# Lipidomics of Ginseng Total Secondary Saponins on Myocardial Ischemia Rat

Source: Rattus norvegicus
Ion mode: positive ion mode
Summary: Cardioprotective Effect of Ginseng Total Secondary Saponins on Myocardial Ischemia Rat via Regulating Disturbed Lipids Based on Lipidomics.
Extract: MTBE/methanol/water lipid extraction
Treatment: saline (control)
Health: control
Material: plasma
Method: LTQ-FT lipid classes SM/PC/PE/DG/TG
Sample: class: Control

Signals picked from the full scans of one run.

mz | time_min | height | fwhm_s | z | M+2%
703.499 | 14.35 | 8.1e3 | 16 | - | -
939.684 | 14.38 | 1.9e4 | 12 | - | -
811.604 | 14.38 | 1.2e4 | 5 | - | -
918.755 | 14.40 | 4.4e5 | 13 | - | -
892.739 | 14.40 | 1.6e5 | 10 | 1 | 19
923.710 | 14.40 | 3.1e4 | 6 | 1 | -
533.527 | 14.40 | 2.6e4 | 5 | - | -
897.696 | 14.41 | 1.0e4 | 7 | - | -
459.377 | 14.41 | 8.5e3 | 8 | - | -
919.758 | 14.46 | 3.0e5 | 13 | 1 | 8
994.786 | 14.46 | 1.3e5 | 7 | 1 | 26
918.714 | 14.46 | 1.7e4 | 14 | - | -
916.797 | 14.49 | 2.3e4 | 6 | - | -
890.781 | 14.49 | 2.1e4 | 11 | - | -
472.385 | 14.49 | 1.5e4 | 11 | - | -
940.685 | 14.49 | 1.3e4 | 10 | - | -
918.685 | 14.51 | 9.1e3 | 8 | - | -
949.726 | 14.52 | 3.9e4 | 12 | 1 | -
944.770 | 14.54 | 6.9e5 | 13 | 1 | 22
842.724 | 14.54 | 4.0e4 | 16 | 1 | -
880.739 | 14.54 | 2.3e4 | 11 | - | -
881.742 | 14.54 | 2.2e4 | 7 | - | -
965.700 | 14.54 | 2.0e4 | 13 | 1 | -
688.603 | 14.55 | 4.4e4 | 7 | - | -
969.763 | 14.55 | 1.4e4 | 6 | - | -
944.875 | 14.58 | 1.0e4 | 12 | - | -
944.697 | 14.58 | 7.4e3 | 15 | - | -
816.709 | 14.60 | 1.3e4 | 9 | - | -
873.694 | 14.61 | 1.7e4 | 9 | - | -
714.618 | 14.63 | 2.5e5 | 6 | 1 | 14
868.739 | 14.63 | 2.1e5 | 8 | 1 | 21
701.494 | 14.63 | 1.4e5 | 22 | 1 | -
996.803 | 14.63 | 6.4e4 | 7 | 1 | -
906.755 | 14.64 | 6.9e4 | 6 | 1 | -
947.790 | 14.66 | 7.8e4 | 6 | 1 | -
868.702 | 14.66 | 1.0e4 | 7 | - | -
932.770 | 14.67 | 1.6e4 | 5 | - | -
970.786 | 14.69 | 2.8e5 | 10 | - | -
679.511 | 14.69 | 1.5e5 | 48 | 1 | -
566.428 | 14.69 | 2.4e4 | 8 | - | -
886.750 | 14.69 | 2.3e4 | 9 | - | -
947.769 | 14.72 | 2.0e4 | 9 | - | -
899.710 | 14.75 | 5.0e4 | 7 | 1 | -
447.377 | 14.75 | 2.7e4 | 6 | - | -
894.754 | 14.77 | 1.4e6 | 8 | 1 | 19
946.767 | 14.77 | 6.3e4 | 6 | - | -
915.683 | 14.77 | 3.9e4 | 6 | - | -
883.252 | 14.83 | 2.8e4 | 4 | - | -
941.699 | 14.84 | 6.7e4 | 5 | 1 | -
971.781 | 14.86 | 3.2e5 | 7 | 1 | 23
925.726 | 14.86 | 8.8e4 | 10 | 1 | -
920.769 | 14.87 | 3.6e6 | 8 | 1 | 21
460.385 | 14.87 | 9.0e4 | 7 | 2 | -
575.503 | 14.87 | 3.3e4 | 5 | - | -
946.786 | 14.90 | 7.6e5 | 7 | 1 | 22
920.671 | 14.90 | 2.1e4 | 5 | - | -
973.805 | 14.92 | 4.8e4 | 7 | - | -
818.722 | 14.92 | 4.3e4 | 11 | - | -
908.771 | 14.92 | 4.2e4 | 13 | - | -
844.739 | 14.93 | 2.5e5 | 8 | 1 | -
870.755 | 14.95 | 1.5e6 | 6 | 1 | 19
896.770 | 14.95 | 1.0e6 | 6 | 1 | 17
814.578 | 14.95 | 1.2e5 | 44 | - | -
875.708 | 14.95 | 5.0e4 | 4 | - | -
793.600 | 14.95 | 5.0e4 | 12 | - | -
692.625 | 14.96 | 1.6e5 | 12 | - | -
882.755 | 14.96 | 7.5e4 | 7 | - | -
690.618 | 15.01 | 1.1e6 | 12 | - | -
701.493 | 15.07 | 1.7e5 | 32 | - | -
691.621 | 15.08 | 5.6e5 | 12 | - | -
948.802 | 15.08 | 2.0e5 | 5 | 1 | 19
858.755 | 15.10 | 1.4e5 | 7 | 1 | -
832.739 | 15.10 | 4.8e4 | 5 | - | -
972.802 | 15.11 | 8.7e4 | 5 | - | -
448.385 | 15.13 | 6.3e4 | 5 | - | -
923.748 | 15.13 | 3.3e4 | 18 | - | -
896.769 | 15.14 | 3.4e6 | 8 | 1 | 19
947.781 | 15.14 | 2.3e5 | 7 | 1 | 18
901.726 | 15.14 | 1.1e5 | 8 | - | -
815.582 | 15.14 | 5.0e4 | 18 | - | -
917.700 | 15.16 | 4.9e4 | 6 | - | -
974.799 | 15.17 | 6.9e4 | 18 | - | -
927.742 | 15.25 | 6.5e4 | 6 | - | -
973.797 | 15.26 | 7.8e4 | 20 | - | -
923.789 | 15.28 | 8.6e5 | 19 | 1 | -
461.393 | 15.29 | 3.7e4 | 14 | 2 | -
974.819 | 15.31 | 4.2e4 | 12 | - | -
922.786 | 15.32 | 1.5e6 | 19 | - | -
846.755 | 15.32 | 8.3e5 | 9 | - | -
948.802 | 15.32 | 2.4e5 | 13 | 1 | 18
820.739 | 15.34 | 1.1e5 | 9 | - | -
872.832 | 15.34 | 5.0e4 | 7 | 1 | -
872.893 | 15.34 | 3.3e4 | 12 | - | -
847.758 | 15.37 | 4.9e5 | 8 | 1 | -
666.618 | 15.37 | 1.8e5 | 10 | 1 | -
575.503 | 15.37 | 9.7e4 | 5 | - | -
792.597 | 15.37 | 8.4e4 | 8 | - | -
872.769 | 15.38 | 7.3e6 | 7 | 1 | 19
898.786 | 15.38 | 1.7e6 | 5 | 1 | 22
924.783 | 15.38 | 2.1e5 | 5 | 1 | -
436.385 | 15.38 | 1.8e5 | 6 | 2 | -
877.725 | 15.38 | 8.7e4 | 9 | 1 | -
884.770 | 15.38 | 4.3e4 | 6 | - | -
893.698 | 15.41 | 5.7e4 | 9 | - | -
718.649 | 15.47 | 9.6e4 | 6 | 1 | -
924.801 | 15.50 | 1.1e6 | 15 | 1 | 21
462.401 | 15.50 | 2.1e4 | 10 | - | -
975.812 | 15.52 | 6.1e4 | 14 | 1 | -
930.759 | 15.53 | 3.4e4 | 8 | - | -
834.755 | 15.55 | 1.4e5 | 8 | 1 | -
957.271 | 15.55 | 3.1e4 | 5 | - | -
924.775 | 15.55 | 2.7e4 | 5 | - | -
950.818 | 15.56 | 1.7e5 | 10 | 1 | -
936.801 | 15.56 | 2.1e4 | 4 | - | -
860.770 | 15.58 | 2.3e5 | 7 | 1 | 18
886.786 | 15.59 | 1.2e5 | 9 | 1 | 19
898.786 | 15.61 | 1.3e6 | 9 | 1 | -
949.797 | 15.61 | 9.0e4 | 8 | - | -
903.741 | 15.61 | 5.5e4 | 10 | 1 | -
449.393 | 15.62 | 2.9e4 | 6 | - | -
950.799 | 15.65 | 6.5e4 | 8 | - | -
919.716 | 15.68 | 3.6e4 | 8 | - | -
945.730 | 15.70 | 1.8e4 | 5 | 1 | -
912.802 | 15.79 | 3.7e4 | 9 | - | -
976.834 | 15.79 | 2.3e4 | 6 | - | -
899.780 | 15.80 | 5.4e4 | 10 | - | -
793.600 | 15.80 | 3.3e4 | 5 | - | -
850.777 | 15.82 | 2.1e5 | 11 | - | -
895.716 | 15.82 | 5.2e4 | 5 | - | -
822.754 | 15.85 | 7.6e4 | 9 | - | -
926.800 | 15.86 | 1.9e5 | 7 | - | -
792.596 | 15.86 | 7.9e4 | 6 | - | -
874.785 | 15.88 | 6.4e6 | 10 | 1 | 19
848.770 | 15.88 | 1.2e6 | 10 | 1 | -
900.801 | 15.89 | 1.1e6 | 9 | 1 | 17
437.392 | 15.89 | 1.5e5 | 9 | 2 | -
879.741 | 15.91 | 9.3e4 | 14 | 1 | -
874.720 | 15.91 | 4.1e4 | 10 | - | -
875.833 | 15.91 | 3.5e4 | 11 | - | -
823.758 | 15.92 | 4.6e4 | 9 | - | -
701.493 | 15.98 | 1.6e5 | 28 | - | -
679.511 | 15.98 | 1.1e5 | 36 | - | -
977.829 | 16.00 | 2.2e4 | 5 | - | -
898.786 | 16.01 | 2.2e4 | 18 | - | -
899.791 | 16.03 | 2.2e4 | 7 | - | -
952.833 | 16.04 | 7.6e4 | 16 | 1 | -
872.770 | 16.06 | 4.6e4 | 24 | 1 | -
680.515 | 16.06 | 4.5e4 | 29 | - | -
862.786 | 16.12 | 2.4e5 | 11 | 1 | 18
888.801 | 16.12 | 1.8e5 | 12 | 1 | 19
836.770 | 16.12 | 1.3e5 | 10 | 1 | 13
810.754 | 16.12 | 6.2e4 | 8 | 1 | -
914.817 | 16.12 | 3.9e4 | 12 | - | -
913.797 | 16.14 | 1.0e4 | 5 | - | -
931.772 | 16.15 | 2.1e4 | 7 | - | -
903.811 | 16.15 | 1.3e4 | 6 | - | -
900.762 | 16.17 | 1.7e4 | 10 | - | -
920.770 | 16.17 | 1.6e4 | 17 | - | -
926.817 | 16.18 | 3.9e5 | 17 | 1 | 20
702.497 | 16.18 | 5.7e4 | 30 | - | -
921.731 | 16.18 | 1.7e4 | 6 | - | -
932.776 | 16.20 | 2.2e4 | 7 | - | -
905.758 | 16.20 | 1.9e4 | 8 | - | -
954.838 | 16.20 | 1.5e4 | 7 | - | -
947.747 | 16.20 | 1.3e4 | 6 | - | -
681.518 | 16.20 | 8.6e3 | 7 | - | -
922.786 | 16.23 | 1.3e4 | 16 | - | -
566.428 | 16.23 | 9.9e3 | 6 | - | -
894.758 | 16.24 | 9.6e3 | 10 | - | -
934.858 | 16.30 | 1.4e4 | 5 | 1 | -
896.771 | 16.32 | 1.9e4 | 9 | - | -
793.600 | 16.37 | 3.2e4 | 37 | - | -
907.773 | 16.38 | 2.4e4 | 17 | - | -
902.778 | 16.40 | 3.4e4 | 14 | - | -
850.786 | 16.41 | 6.7e5 | 10 | 1 | 19
928.833 | 16.41 | 2.1e5 | 11 | 1 | 31
824.770 | 16.41 | 1.3e5 | 7 | 1 | -
876.764 | 16.41 | 5.8e4 | 10 | 1 | -
953.828 | 16.41 | 4.5e4 | 13 | 1 | -
882.760 | 16.41 | 3.2e4 | 17 | - | -
954.850 | 16.41 | 2.4e4 | 5 | - | -
438.400 | 16.43 | 5.0e4 | 8 | 2 | -
876.801 | 16.44 | 2.3e6 | 10 | 1 | 20
902.817 | 16.44 | 7.4e5 | 11 | 1 | 21
927.812 | 16.46 | 1.1e5 | 10 | - | -
901.794 | 16.47 | 4.0e4 | 8 | - | -
850.751 | 16.47 | 2.2e4 | 10 | - | -
881.757 | 16.50 | 6.5e4 | 14 | - | -
897.730 | 16.50 | 3.6e4 | 14 | - | -
603.535 | 16.50 | 1.9e4 | 5 | - | -
680.515 | 16.56 | 4.0e4 | 30 | - | -
834.790 | 16.59 | 1.4e4 | 6 | - | -
875.790 | 16.61 | 3.2e4 | 32 | - | -
872.770 | 16.62 | 2.9e4 | 10 | 1 | -
860.807 | 16.62 | 2.1e4 | 5 | - | -
896.771 | 16.67 | 1.1e4 | 21 | - | -
703.500 | 16.69 | 1.2e4 | 14 | - | -
898.787 | 16.69 | 1.2e4 | 25 | - | -
900.802 | 16.69 | 1.1e4 | 21 | - | -
864.802 | 16.70 | 1.3e5 | 12 | 1 | 20
